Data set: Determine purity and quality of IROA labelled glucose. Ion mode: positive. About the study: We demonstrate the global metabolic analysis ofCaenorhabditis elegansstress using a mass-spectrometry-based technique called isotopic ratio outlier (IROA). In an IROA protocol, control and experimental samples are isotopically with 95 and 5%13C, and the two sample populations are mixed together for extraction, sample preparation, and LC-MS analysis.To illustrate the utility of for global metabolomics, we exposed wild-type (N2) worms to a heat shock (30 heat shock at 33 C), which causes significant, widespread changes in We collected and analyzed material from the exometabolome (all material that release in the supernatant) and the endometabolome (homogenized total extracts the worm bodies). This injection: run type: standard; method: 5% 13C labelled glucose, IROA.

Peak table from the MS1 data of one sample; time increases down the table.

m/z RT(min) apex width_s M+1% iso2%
115.980 0.02 9.4e5 2 - -
187.964 0.02 8.6e5 2 - -
193.930 0.02 6.6e5 2 - -
99.011 0.02 4.7e5 2 - -
153.030 0.03 7.6e5 2 - -
188.995 0.03 6.6e5 2 - -
89.940 0.03 4.9e5 1 - -
137.964 0.03 4.0e5 4 - -
170.488 0.03 3.0e5 2 - -
178.991 0.04 8.7e5 5 - -
239.162 0.04 8.7e5 13 - -
138.017 0.05 2.6e5 43 - -
151.089 0.05 2.0e5 3 - -
89.051 0.05 2.0e5 3 - -
143.071 0.05 1.6e5 26 - -
151.050 0.06 2.2e5 4 - -
253.033 0.06 2.2e5 19 - -
146.996 0.06 2.0e5 10 - -
89.034 0.06 1.7e5 3 - -
133.043 0.06 1.7e5 3 - -
176.073 0.06 1.6e5 5 - -
133.064 0.07 2.9e5 2 - -
147.045 0.07 2.5e5 28 - -
197.103 0.07 1.7e5 19 - -
185.115 0.07 4.8e5 13 - -
204.123 0.07 1.8e5 10 - -
162.064 0.08 1.4e5 4 - -
128.082 0.08 1.9e5 4 - -
136.073 0.09 5.5e5 14 - -
171.099 0.09 5.1e5 12 - -
141.127 0.09 2.4e5 47 - -
133.055 0.09 2.0e5 5 - -
179.991 0.09 1.6e5 5 - -
177.128 0.09 1.4e5 4 - -
223.094 0.09 5.3e5 16 - -
211.077 0.09 2.1e5 17 - -
130.017 0.09 1.8e5 3 - -
221.074 0.09 1.7e5 4 - -
88.525 0.09 1.5e5 2 - -
93.070 0.09 1.3e5 3 - -
151.065 0.10 2.5e5 4 - -
85.029 0.10 1.9e5 38 - -
144.542 0.10 1.6e5 4 - -
121.029 0.10 1.5e5 6 - -
133.064 0.10 3.1e5 2 - -
83.537 0.10 2.2e5 11 - -
143.143 0.10 1.7e5 34 - -
123.023 0.10 1.7e5 11 - -
355.070 0.10 1.4e5 8 - -
519.139 0.10 1.4e5 2 - -
284.152 0.10 1.4e5 5 - -
217.180 0.10 1.3e5 5 - -
209.078 0.11 4.8e5 17 - -
169.047 0.11 4.4e5 10 - -
99.014 0.11 3.0e5 7 - -
100.033 0.11 2.1e5 3 - -
70.515 0.11 2.0e5 5 - -
75.036 0.12 2.2e5 38 - -
217.159 0.12 1.9e5 4 - -
183.081 0.12 1.8e5 38 - -
229.216 0.12 1.3e5 2 - -
186.185 0.12 1.3e5 3 - -
176.981 0.12 3.4e5 40 - -
173.052 0.12 2.7e5 13 - -
94.046 0.12 2.0e5 11 - -
145.059 0.12 1.6e5 18 - -
167.056 0.12 1.5e5 5 - -
120.533 0.12 1.5e5 4 - -
169.122 0.13 2.9e5 42 - -
130.040 0.13 1.7e5 35 - -
145.087 0.13 1.6e5 9 - -
83.038 0.13 1.5e5 4 - -
111.040 0.13 2.0e5 14 - -
138.136 0.13 1.6e5 5 - -
79.055 0.13 1.4e5 2 - -
167.143 0.13 1.4e5 10 - -
151.119 0.13 1.3e5 12 - -
199.997 0.14 6.5e5 40 - -
178.002 0.14 1.9e5 9 - -
178.089 0.14 1.7e5 5 - -
135.945 0.14 1.3e5 2 - -
133.064 0.14 3.1e5 3 - -
94.066 0.15 2.2e5 40 - -
124.039 0.15 1.9e5 37 - -
152.962 0.15 1.9e5 23 - -
193.099 0.15 1.6e5 13 - -
168.096 0.15 1.4e5 6 - -
133.054 0.16 2.7e5 43 - -
104.034 0.16 2.1e5 37 - -
176.073 0.16 1.7e5 24 - -
165.557 0.16 1.4e5 7 - -
91.025 0.16 1.3e5 2 - -
129.055 0.16 6.8e5 13 - -
154.998 0.16 2.1e5 39 - -
171.174 0.16 1.6e5 17 - -
229.216 0.16 1.5e5 6 - -
225.097 0.16 1.3e5 2 - -
123.035 0.17 1.6e5 6 - -
113.023 0.17 2.0e5 15 - -
221.074 0.17 1.5e5 10 - -
